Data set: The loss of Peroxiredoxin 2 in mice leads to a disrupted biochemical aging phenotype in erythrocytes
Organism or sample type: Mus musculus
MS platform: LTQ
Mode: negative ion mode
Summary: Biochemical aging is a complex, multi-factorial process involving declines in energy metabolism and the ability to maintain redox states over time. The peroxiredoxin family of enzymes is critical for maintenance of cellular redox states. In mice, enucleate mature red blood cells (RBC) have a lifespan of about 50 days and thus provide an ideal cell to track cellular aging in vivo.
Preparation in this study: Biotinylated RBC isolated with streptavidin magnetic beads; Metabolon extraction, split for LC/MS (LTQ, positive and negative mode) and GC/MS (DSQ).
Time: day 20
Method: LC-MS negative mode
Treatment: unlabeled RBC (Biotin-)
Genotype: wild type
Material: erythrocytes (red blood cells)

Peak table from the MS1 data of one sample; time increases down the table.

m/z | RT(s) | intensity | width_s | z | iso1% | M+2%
329.1 | 187 | 3.5e3 | 12 | - | - | -
409.9 | 187 | 2.1e3 | 7 | - | - | -
562.0 | 187 | 1.3e3 | 4 | - | - | -
752.8 | 187 | 1.3e3 | 6 | - | - | -
775.8 | 187 | 3.3e3 | 2 | 1 | 51 | 20
330.6 | 187 | 2.6e3 | 8 | - | - | -
462.2 | 188 | 1.4e4 | 2 | 1 | 34 | -
303.7 | 188 | 1.1e4 | 2 | - | - | -
508.9 | 188 | 1.0e4 | 3 | 1 | 27 | -
305.7 | 188 | 7.2e3 | 2 | - | - | -
325.9 | 188 | 5.7e3 | 4 | - | - | -
327.9 | 188 | 5.4e3 | 4 | - | - | -
773.8 | 188 | 2.7e3 | 3 | - | - | -
524.7 | 188 | 1.5e3 | 3 | - | - | -
417.1 | 188 | 1.5e3 | 12 | - | - | -
486.0 | 188 | 1.5e4 | 2 | - | - | -
287.7 | 188 | 1.0e4 | 2 | 1 | 31 | -
289.8 | 188 | 9.4e3 | 2 | 1 | 20 | -
303.2 | 188 | 7.5e3 | 2 | - | - | -
305.0 | 188 | 5.6e3 | 4 | - | - | -
507.0 | 188 | 4.8e3 | 3 | - | - | -
511.0 | 188 | 4.7e3 | 3 | 1 | 24 | -
280.1 | 188 | 4.4e3 | 2 | - | - | -
302.1 | 188 | 1.8e3 | 4 | - | - | -
341.8 | 188 | 1.4e3 | 3 | - | - | -
647.5 | 189 | 4.4e3 | 2 | 1 | 56 | -
326.9 | 189 | 3.1e3 | 15 | - | - | -
287.3 | 189 | 3.0e3 | 3 | - | - | -
156.2 | 189 | 2.1e3 | 2 | - | - | -
330.0 | 189 | 2.0e3 | 5 | - | - | -
337.2 | 189 | 1.7e3 | 4 | - | - | -
385.2 | 189 | 4.6e3 | 2 | 1 | 34 | 19
218.1 | 189 | 2.0e3 | 12 | - | - | -
411.2 | 189 | 1.7e3 | 4 | - | - | -
431.1 | 189 | 1.4e3 | 2 | - | - | -
411.7 | 190 | 2.0e3 | 3 | - | - | -
192.2 | 190 | 1.9e3 | 3 | - | - | -
409.4 | 190 | 1.6e3 | 4 | - | - | -
338.1 | 190 | 2.0e3 | 10 | - | - | -
341.1 | 190 | 1.6e3 | 4 | - | - | -
315.2 | 190 | 2.0e3 | 5 | - | - | -
330.9 | 190 | 1.6e3 | 2 | - | - | -
462.2 | 191 | 1.0e4 | 2 | 1 | 22 | 22
328.3 | 191 | 2.4e3 | 6 | - | - | -
484.2 | 191 | 2.3e3 | 3 | - | - | -
300.4 | 191 | 1.9e3 | 16 | - | - | -
330.5 | 192 | 2.6e3 | 10 | 1 | 37 | -
669.6 | 192 | 1.5e3 | 3 | - | - | -
263.1 | 192 | 1.4e3 | 6 | - | - | -
576.1 | 192 | 1.4e3 | 4 | - | - | -
641.3 | 192 | 1.3e3 | 4 | - | - | -
332.6 | 192 | 1.6e3 | 3 | - | - | -
327.2 | 193 | 2.7e3 | 5 | - | - | -
342.9 | 193 | 1.9e3 | 5 | - | - | -
372.2 | 193 | 1.8e3 | 3 | - | - | -
456.4 | 193 | 1.8e3 | 7 | - | - | -
238.3 | 193 | 1.6e3 | 5 | - | - | -
512.6 | 193 | 1.4e3 | 2 | - | - | -
367.5 | 193 | 1.3e3 | 6 | - | - | -
250.7 | 194 | 4.2e3 | 9 | 1 | 23 | -
265.2 | 194 | 1.6e3 | 11 | - | - | -
691.5 | 194 | 3.2e3 | 2 | - | - | -
385.1 | 194 | 3.1e3 | 3 | - | - | -
251.1 | 194 | 2.8e3 | 5 | - | - | -
504.2 | 195 | 2.1e3 | 7 | 1 | 43 | -
325.2 | 195 | 1.9e3 | 5 | - | - | -
305.2 | 195 | 1.5e3 | 8 | - | - | -
267.2 | 195 | 2.9e3 | 7 | - | - | -
418.4 | 195 | 2.0e3 | 6 | - | - | -
400.4 | 195 | 1.5e3 | 4 | - | - | -
524.5 | 195 | 1.3e3 | 6 | - | - | -
321.8 | 195 | 1.3e3 | 4 | - | - | -
197.1 | 195 | 6.2e3 | 4 | - | - | -
400.9 | 195 | 1.8e3 | 5 | - | - | -
258.3 | 195 | 1.3e3 | 6 | - | - | -
202.3 | 196 | 4.1e3 | 4 | - | - | -
356.3 | 196 | 1.7e3 | 8 | - | - | -
331.2 | 196 | 1.5e3 | 5 | - | - | -
328.7 | 196 | 3.1e3 | 11 | - | - | -
326.6 | 196 | 3.0e3 | 3 | - | - | -
333.9 | 196 | 2.2e3 | 2 | - | - | -
497.1 | 196 | 1.8e3 | 2 | - | - | -
289.0 | 196 | 1.5e3 | 5 | - | - | -
581.4 | 196 | 1.4e3 | 3 | - | - | -
327.6 | 196 | 1.4e3 | 4 | - | - | -
156.4 | 197 | 2.9e3 | 8 | - | - | -
290.9 | 197 | 2.0e3 | 5 | - | - | -
613.3 | 197 | 1.4e3 | 2 | - | - | -
492.7 | 197 | 1.4e3 | 5 | - | - | -
749.2 | 197 | 1.4e3 | 4 | - | - | -
240.1 | 197 | 5.4e3 | 2 | - | - | -
372.9 | 197 | 4.0e3 | 6 | - | - | -
526.1 | 197 | 2.9e3 | 4 | - | - | -
272.5 | 197 | 1.8e3 | 12 | - | - | -
433.9 | 197 | 1.7e3 | 4 | - | - | -
315.2 | 197 | 1.6e3 | 6 | - | - | -
440.8 | 197 | 1.5e3 | 4 | - | - | -
307.3 | 197 | 1.4e3 | 2 | - | - | -
350.6 | 198 | 2.1e3 | 10 | - | - | -
363.1 | 198 | 1.6e3 | 8 | - | - | -
302.4 | 198 | 1.6e3 | 9 | - | - | -
372.3 | 198 | 1.5e3 | 2 | - | - | -
287.3 | 198 | 1.3e3 | 5 | - | - | -
373.4 | 198 | 2.0e3 | 7 | - | - | -
550.4 | 198 | 1.4e3 | 3 | - | - | -
328.0 | 199 | 2.6e3 | 5 | - | - | -
312.2 | 199 | 1.9e3 | 5 | - | - | -
353.3 | 199 | 1.6e3 | 3 | - | - | -
394.6 | 199 | 1.4e3 | 13 | - | - | -
414.5 | 199 | 1.4e3 | 7 | - | - | -
735.5 | 199 | 2.4e3 | 2 | 1 | 35 | -
466.6 | 199 | 2.1e3 | 7 | - | - | -
360.9 | 199 | 1.7e3 | 2 | - | - | -
471.7 | 200 | 1.6e3 | 3 | - | - | -
326.5 | 200 | 2.4e3 | 4 | - | - | -
412.5 | 200 | 1.8e3 | 1 | - | - | -
502.1 | 200 | 1.6e3 | 2 | - | - | -
516.9 | 200 | 1.4e3 | 5 | - | - | -
517.9 | 200 | 2.2e3 | 4 | 1 | 42 | -
331.6 | 200 | 2.0e3 | 1 | - | - | -
341.1 | 200 | 1.9e3 | 3 | - | - | -
365.3 | 200 | 1.8e3 | 5 | - | - | -
466.0 | 200 | 1.5e3 | 7 | 1 | 41 | -
208.1 | 201 | 5.8e3 | 3 | - | - | -
250.2 | 201 | 1.6e3 | 8 | - | - | -
366.4 | 201 | 1.4e3 | 10 | - | - | -
342.6 | 201 | 1.7e3 | 13 | - | - | -
274.3 | 201 | 1.6e3 | 12 | - | - | -
252.1 | 202 | 7.2e3 | 3 | - | - | -
142.3 | 202 | 4.6e3 | 2 | - | - | -
316.5 | 202 | 2.4e3 | 11 | - | - | -
268.4 | 202 | 1.7e3 | 8 | - | - | -
314.5 | 202 | 1.6e3 | 3 | - | - | -
404.3 | 202 | 1.6e3 | 4 | - | - | -
502.5 | 202 | 1.4e3 | 2 | - | - | -
338.7 | 202 | 2.8e3 | 11 | - | - | -
639.4 | 202 | 1.4e3 | 7 | - | - | -
325.2 | 203 | 1.8e3 | 5 | - | - | -
663.1 | 203 | 1.5e3 | 2 | - | - | -
208.1 | 204 | 5.6e3 | 2 | - | - | -
779.6 | 204 | 1.9e3 | 2 | - | - | -
367.4 | 204 | 1.3e3 | 5 | - | - | -
313.1 | 204 | 8.5e3 | 2 | - | - | -
267.3 | 204 | 1.9e3 | 5 | - | - | -
434.5 | 204 | 1.6e3 | 5 | - | - | -
343.9 | 204 | 1.4e3 | 5 | - | - | -
392.8 | 205 | 1.4e3 | 10 | - | - | -
478.0 | 205 | 1.4e3 | 5 | - | - | -
505.8 | 205 | 1.4e3 | 4 | - | - | -
375.0 | 205 | 1.4e3 | 6 | - | - | -
517.9 | 205 | 1.5e3 | 4 | - | - | -
432.2 | 206 | 1.4e4 | 2 | 1 | 28 | 20
454.4 | 206 | 1.9e3 | 5 | - | - | -
373.9 | 206 | 1.5e3 | 3 | - | - | -
300.4 | 206 | 1.3e3 | 5 | - | - | -
413.9 | 206 | 1.3e3 | 2 | - | - | -
240.2 | 206 | 2.8e3 | 5 | - | - | -
418.4 | 206 | 2.1e3 | 9 | - | - | -
315.2 | 206 | 2.0e3 | 4 | - | - | -
301.2 | 206 | 1.5e3 | 5 | - | - | -
484.9 | 206 | 1.5e3 | 7 | - | - | -
615.1 | 206 | 1.4e3 | 5 | - | - | -
472.0 | 206 | 1.8e3 | 1 | 1 | 49 | -
329.9 | 206 | 1.8e3 | 5 | - | - | -
412.9 | 206 | 1.5e3 | 4 | - | - | -
224.1 | 206 | 1.5e3 | 7 | - | - | -
322.8 | 206 | 1.4e3 | 14 | - | - | -
327.2 | 207 | 2.3e3 | 6 | - | - | -
324.1 | 207 | 1.6e3 | 2 | - | - | -
687.4 | 207 | 1.3e3 | 2 | - | - | -
350.5 | 207 | 3.0e3 | 6 | - | - | -
286.2 | 207 | 1.5e3 | 3 | - | - | -
314.5 | 207 | 1.4e3 | 2 | - | - | -
478.5 | 207 | 1.4e3 | 7 | - | - | -
154.2 | 208 | 2.9e3 | 8 | - | - | -
348.4 | 208 | 1.5e3 | 3 | - | - | -
505.9 | 208 | 1.5e3 | 6 | - | - | -
268.2 | 208 | 1.4e3 | 9 | - | - | -
457.2 | 208 | 1.4e3 | 7 | - | - | -
427.0 | 208 | 1.3e3 | 4 | - | - | -
316.7 | 208 | 3.7e3 | 4 | - | - | -
328.4 | 208 | 3.4e3 | 7 | - | - | -
456.7 | 208 | 2.1e3 | 4 | - | - | -
823.5 | 208 | 1.4e3 | 2 | - | - | -
156.4 | 209 | 2.9e3 | 4 | - | - | -
500.2 | 209 | 1.3e3 | 4 | - | - | -
266.3 | 210 | 1.8e3 | 5 | - | - | -
676.5 | 210 | 1.4e3 | 5 | - | - | -
329.0 | 210 | 2.7e3 | 7 | - | - | -
431.2 | 210 | 1.8e3 | 3 | - | - | -
468.5 | 210 | 1.7e3 | 3 | - | - | -
326.3 | 210 | 1.6e3 | 3 | - | - | -
294.3 | 210 | 1.5e3 | 5 | - | - | -
369.2 | 210 | 1.3e3 | 5 | - | - | -
259.0 | 211 | 2.5e3 | 8 | - | - | -
492.3 | 211 | 2.0e3 | 3 | - | - | -
439.9 | 211 | 1.7e3 | 6 | - | - | -
484.4 | 211 | 1.4e3 | 5 | - | - | -
583.6 | 211 | 1.4e3 | 7 | - | - | -
456.2 | 211 | 2.5e3 | 9 | - | - | -
